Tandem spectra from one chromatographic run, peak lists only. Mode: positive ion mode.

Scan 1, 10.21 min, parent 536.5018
data = [(250.2364,71),(256.2468,41),(262.2374,999),(263.2410,190),(264.2453,27),(280.2484,172),(281.2523,42),(518.4892,31)]

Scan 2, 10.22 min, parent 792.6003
data = [(128.1146,27),(184.0511,999),(185.0564,43),(224.1815,21),(383.3586,36),(558.4811,376),(559.4882,108),(725.5148,21),(725.5591,20),(726.5124,35),(735.5400,25),(789.5970,28),(790.5695,20),(790.6478,34),(792.6029,322)]

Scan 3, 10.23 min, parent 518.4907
data = [(94.0314,26),(245.2063,22),(250.2362,75),(251.2407,23),(256.2478,50),(262.2372,999),(263.2403,191),(264.2455,21),(280.2492,188),(281.2511,29)]

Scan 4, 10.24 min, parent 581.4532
data = [(105.0368,20),(109.0687,21),(119.0569,54),(133.0793,20),(145.0736,54),(151.0847,22),(175.1236,23),(255.0752,26),(262.2370,126),(263.2345,32),(280.2474,29),(282.2658,44),(296.3194,41),(299.2942,25),(301.1992,31),(307.1937,47),(321.1621,26),(323.1862,228),(324.1881,89),(325.2024,560),(326.2046,107),(327.1819,38),(327.2169,62),(337.1420,30),(339.1726,27),(373.1392,21),(518.4855,22),(562.6322,22),(578.4302,49),(578.4835,25),(578.6559,23),(579.4383,999),(581.4510,573)]

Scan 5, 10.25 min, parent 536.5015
data = [(94.0328,37),(95.0522,21),(250.2360,101),(256.2475,36),(262.2369,999),(263.2415,190),(264.2492,22),(280.2489,181),(281.2514,30),(282.2667,38),(500.4760,22),(518.4924,24)]

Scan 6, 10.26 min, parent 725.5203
data = [(203.0318,7),(211.1871,12),(243.0681,9),(285.2274,14),(286.2289,10),(313.2653,13),(447.2915,10),(469.2722,156),(470.2770,46),(497.3042,60),(498.3114,21),(558.4833,51),(559.4873,21),(685.4403,20),(723.5438,7),(725.5193,999)]

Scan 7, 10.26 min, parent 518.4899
data = [(94.0328,117),(109.0656,56),(135.0892,54),(219.1934,54),(250.2336,100),(256.2510,59),(262.2389,999),(263.2397,408),(280.2493,187),(515.3546,183),(516.3605,148)]

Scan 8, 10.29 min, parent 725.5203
data = [(64.9758,15),(109.0684,31),(135.0880,37),(147.0910,15),(175.0532,19),(184.0471,18),(184.8687,15),(305.2149,16),(311.2525,47),(313.2611,44),(314.2744,17),(361.2647,27),(370.1948,22),(469.2714,205),(470.2770,30),(497.3049,60),(549.4946,20),(558.4830,34),(559.4816,38),(585.4421,18),(587.5188,15),(591.4387,16),(640.4057,18),(685.4401,42),(686.4268,20),(722.5043,16),(723.4726,28),(723.5450,59),(725.5223,999)]

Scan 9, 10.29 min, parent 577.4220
data = [(105.0363,47),(107.0535,50),(119.0565,38),(131.0566,29),(133.0721,38),(143.0580,28),(145.0749,69),(147.0890,71),(157.0767,70),(158.0812,31),(159.0929,77),(169.0790,37),(171.0950,47),(183.0938,88),(184.0987,36),(194.0873,28),(196.0734,45),(197.1101,72),(198.1145,30),(207.0970,30),(211.1277,95),(215.1240,31),(225.1074,28),(253.1761,68),(281.1777,27),(299.1881,39),(321.1697,999),(322.1713,166),(323.1851,330),(324.1931,54),(325.2000,61),(339.1834,35),(574.4436,35),(575.4155,95),(575.4725,41),(577.4233,484)]

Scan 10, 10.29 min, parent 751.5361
data = [(127.0096,5),(239.2194,10),(313.2634,15),(384.3631,8),(469.2729,7),(475.3186,10),(495.2905,55),(496.2925,18),(497.3044,133),(498.3081,42),(499.3171,9),(581.4492,9),(748.5156,10),(749.5460,21),(751.5357,999)]

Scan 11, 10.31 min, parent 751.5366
data = [(127.0101,7),(184.0513,6),(203.0326,7),(239.2172,6),(313.2626,16),(314.2611,5),(383.3564,6),(465.2591,7),(469.2675,7),(475.3239,6),(495.2902,60),(496.2915,22),(497.3054,135),(498.3079,51),(499.3136,11),(749.5296,9),(751.5362,999)]

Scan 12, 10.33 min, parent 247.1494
data = [(115.9323,54),(124.0575,999),(135.0269,54),(148.0613,187),(165.0890,180),(166.0937,41),(189.0873,75)]

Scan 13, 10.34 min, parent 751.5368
data = [(133.0709,26),(184.0510,73),(203.1553,26),(314.2051,25),(315.2191,27),(347.2084,27),(347.2462,24),(350.2937,34),(357.1929,27),(361.2584,33),(383.3575,76),(384.3617,26),(465.2560,102),(466.2366,25),(495.2864,96),(496.2845,36),(497.3059,175),(498.3104,57),(580.4343,26),(581.4552,40),(582.4512,31),(585.4383,26),(587.4455,90),(588.4522,31),(589.4913,26),(599.4980,157),(600.4988,28),(611.4504,48),(612.4573,30),(680.5234,44),(685.5298,25),(692.5228,29),(748.5588,26),(748.6144,29),(749.5367,190),(751.5385,999)]

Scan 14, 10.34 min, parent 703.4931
data = [(95.0511,10),(97.0679,44),(109.0723,9),(147.0926,18),(149.1036,13),(172.9979,18),(176.1304,9),(201.1411,10),(203.1609,15),(215.1579,10),(255.1938,15),(257.2298,9),(299.1815,9),(311.2593,12),(347.2457,14),(352.3139,21),(383.3583,11),(393.1964,13),(409.3738,17),(410.3818,10),(415.3059,10),(416.3094,28),(430.3366,22),(445.2274,17),(447.2449,143),(448.2474,24),(449.2569,10),(553.4615,27),(555.4446,55),(556.4394,16),(683.5247,27),(684.5349,12),(700.5233,19),(701.4584,9),(701.5383,61),(703.4939,999)]

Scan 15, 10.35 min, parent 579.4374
data = [(90.9421,22),(109.0703,35),(121.0726,23),(133.0706,32),(147.0908,39),(161.0716,22),(163.0883,29),(185.1146,23),(209.1149,26),(231.1570,22),(282.2673,68),(299.2877,22),(300.3136,23),(301.1955,27),(320.2422,39),(321.1708,116),(322.1706,22),(323.1867,258),(324.1897,52),(324.3513,24),(325.2043,230),(327.1805,43),(327.2197,66),(576.4189,37),(576.4705,28),(577.2656,33),(577.3691,26),(577.4189,285),(577.5403,27),(579.4398,999)]

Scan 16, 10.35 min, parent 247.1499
data = [(80.9084,51),(107.0271,89),(107.9426,46),(124.0575,999),(125.0573,141),(148.0611,156),(165.0894,188)]

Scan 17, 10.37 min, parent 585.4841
data = [(145.0739,34),(147.0893,40),(157.0770,28),(216.9034,20),(241.1431,23),(241.1813,22),(267.1920,34),(282.2697,30),(285.2112,30),(299.1876,45),(301.2039,43),(326.2094,54),(327.2173,197),(328.2236,52),(329.2339,999),(330.2378,234),(331.2365,37),(357.2473,20),(383.3233,36),(527.4053,22),(558.0063,21),(582.0081,25),(582.4569,153),(583.4661,740),(585.4834,823)]

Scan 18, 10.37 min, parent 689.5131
data = [(107.0156,9),(121.0715,15),(135.0900,8),(137.1066,10),(147.0900,14),(149.1063,13),(161.1085,8),(166.0587,8),(175.1289,14),(226.9344,9),(280.1270,9),(327.2188,18),(328.2218,8),(349.2050,15),(352.3080,8),(369.3402,13),(372.2761,24),(433.2642,152),(434.2666,43),(435.2694,15),(436.2423,8),(436.2783,40),(437.2897,8),(605.4595,41),(606.4488,12),(623.4561,9),(627.4902,9),(628.5212,29),(629.5321,21),(648.3595,9),(686.4392,35),(686.4999,20),(686.5547,15),(687.4789,30),(687.5510,24),(689.5123,999)]

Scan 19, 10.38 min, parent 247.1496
data = [(123.0618,59),(124.0579,999),(125.0592,151),(148.0579,234),(165.0870,74),(245.0840,60)]

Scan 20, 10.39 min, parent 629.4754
data = [(95.0522,12),(130.0578,9),(133.0737,16),(158.9389,9),(171.0907,13),(199.1237,10),(223.0495,15),(226.9320,13),(247.1508,37),(248.1488,10),(265.1622,119),(266.1646,9),(293.1610,21),(299.0493,9),(310.2653,8),(327.2177,11),(355.0609,16),(359.2192,9),(370.2010,9),(371.2078,113),(372.2157,23),(373.2270,21),(387.2939,13),(405.2901,79),(406.2939,14),(489.3382,9),(559.1355,9),(567.4667,13),(573.4406,10),(608.6236,8),(611.4507,13),(626.4796,24),(626.5425,24),(627.3835,11),(627.4593,56),(629.4754,999)]

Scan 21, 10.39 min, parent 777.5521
data = [(91.0095,13),(97.0661,15),(128.1131,17),(173.1143,13),(184.0526,43),(199.1262,15),(215.1610,17),(231.1933,15),(307.1848,18),(313.2609,41),(327.2224,13),(349.2582,16),(359.0217,20),(383.3560,16),(387.2408,17),(405.2552,19),(433.0569,14),(450.2490,20),(497.3029,107),(498.3102,19),(500.2382,19),(521.3061,60),(522.3107,16),(607.4266,16),(607.4639,15),(610.4451,17),(611.4496,65),(612.4499,33),(613.4540,15),(689.5308,14),(707.5620,15),(774.5625,18),(774.6156,42),(775.5746,35),(775.6290,23),(777.5537,999)]

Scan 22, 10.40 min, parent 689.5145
data = [(90.9434,51),(147.0896,91),(151.0843,45),(161.1078,92),(175.1272,49),(216.9049,47),(293.2013,49),(294.2026,55),(327.2129,89),(328.2215,49),(355.1755,78),(369.3399,68),(372.2838,45),(381.3066,64),(403.2208,48),(405.2170,47),(413.2378,51),(433.2733,117),(434.2633,115),(436.2754,153),(437.2816,47),(494.4946,57),(605.4542,45),(622.5389,143),(628.5034,62),(686.4445,356),(686.5505,139),(686.5968,60),(687.5007,183),(689.5142,999)]

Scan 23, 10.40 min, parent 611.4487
data = [(95.0141,75),(133.0748,57),(145.0724,69),(157.0770,66),(181.0738,61),(187.1271,57),(197.1079,61),(282.2823,49),(296.3165,113),(299.2886,50),(307.1917,192),(309.3215,57),(323.1881,81),(327.2212,87),(327.3279,49),(352.3841,75),(353.1966,221),(353.3874,78),(355.2155,278),(356.2242,53),(357.2234,52),(359.2233,128),(365.1404,50),(565.5495,51),(579.3997,53),(592.5995,91),(608.4257,356),(608.5779,57),(608.6649,292),(609.3283,59),(609.4516,999),(609.6707,243)]

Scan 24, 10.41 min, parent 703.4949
data = [(69.0319,55),(83.0494,101),(97.0679,153),(98.0723,69),(121.0714,84),(123.0879,63),(135.0862,51),(147.0910,131),(159.0946,110),(161.1080,128),(163.1222,61),(172.9970,66),(189.1465,94),(201.1444,90),(203.1564,103),(215.1606,125),(216.1611,54),(255.1934,52),(311.2612,164),(312.2687,76),(374.2975,83),(409.3716,152),(410.3772,86),(416.3184,52),(438.2923,189),(447.2456,276),(448.2500,162),(449.2601,999),(450.2676,204),(553.4630,58),(555.4402,53),(642.5457,221),(643.5475,80),(700.5455,110),(701.5408,195),(703.4945,491)]

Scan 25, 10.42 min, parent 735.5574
data = [(95.0511,28),(109.0701,28),(121.0362,18),(125.0682,17),(135.0873,22),(147.0892,36),(149.1033,19),(162.1161,18),(331.1781,19),(333.1939,16),(335.2422,17),(347.2364,20),(351.1802,21),(361.2599,26),(369.3427,46),(383.1467,17),(383.3615,37),(384.3601,62),(451.2764,336),(452.2800,120),(480.3328,28),(481.3093,16),(481.3479,20),(482.3278,25),(572.4930,22),(595.4771,24),(673.5369,19),(675.5129,23),(732.5461,58),(733.5344,92),(735.5537,999)]

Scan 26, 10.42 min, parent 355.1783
data = [(184.8682,57),(195.0798,52),(284.2810,69),(353.1856,81),(355.1789,999)]

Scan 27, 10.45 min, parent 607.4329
data = [(93.0354,34),(105.0375,30),(111.0488,31),(119.0530,46),(133.0739,39),(145.0728,40),(147.0891,43),(157.0763,27),(159.0925,46),(165.0653,24),(173.1100,32),(181.0775,26),(183.0949,24),(185.0693,24),(195.0937,39),(199.1255,29),(209.1136,45),(211.1270,28),(212.1343,25),(221.1118,24),(224.1081,29),(231.1150,27),(239.1284,25),(251.1630,43),(279.1585,38),(296.3180,24),(327.2191,143),(328.2144,29),(351.1828,999),(352.1857,278),(353.1987,160),(355.2139,102),(604.4598,40),(605.4342,87),(605.5228,43),(607.4370,394)]

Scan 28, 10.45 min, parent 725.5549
data = [(95.0523,16),(109.0687,14),(147.0901,23),(153.0307,19),(161.1066,19),(174.1111,13),(185.1084,15),(189.1426,16),(199.1298,13),(217.1765,12),(409.2605,18),(410.2747,18),(428.3626,15),(435.2380,14),(452.2573,50),(465.2617,13),(469.3100,400),(470.3120,82),(471.3124,31),(472.3192,18),(495.2609,21),(551.3271,26),(552.3290,15),(586.4226,13),(593.5242,30),(594.5099,15),(607.3828,30),(663.4619,27),(665.5131,63),(666.5065,18),(679.4850,13),(685.4459,53),(686.4471,33),(722.5151,37),(723.5156,39),(725.5542,999)]

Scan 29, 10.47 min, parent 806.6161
data = [(496.3179,5),(806.6159,999)]

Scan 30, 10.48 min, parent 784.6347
data = [(96.0476,23),(121.0720,25),(133.0729,20),(135.0883,21),(247.2249,30),(259.2272,158),(260.2280,33),(264.2503,20),(276.2540,999),(277.2568,215),(278.2628,27),(294.2652,103),(328.3088,175),(329.3111,42),(366.3273,26),(375.2414,26),(394.3602,51),(406.3610,24),(424.3721,151),(425.3753,45),(574.5538,29),(586.5533,318),(587.5577,180),(588.5672,102),(589.5721,48),(604.5668,149),(605.5695,91),(606.5713,26),(766.6224,116),(767.6216,42),(784.6357,38)]

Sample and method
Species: Sarcophyton glaucum
Mass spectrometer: maXis
Extract: dichloromethane-methanol (1:1)
Material: soft coral tissue, dried
Genotype: clade F
Latitude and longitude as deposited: 7.18 N, 134.36 E
Method: C18 reverse phase, ESI positive, maXis
Project: Sarcophyton coral samples from Palau
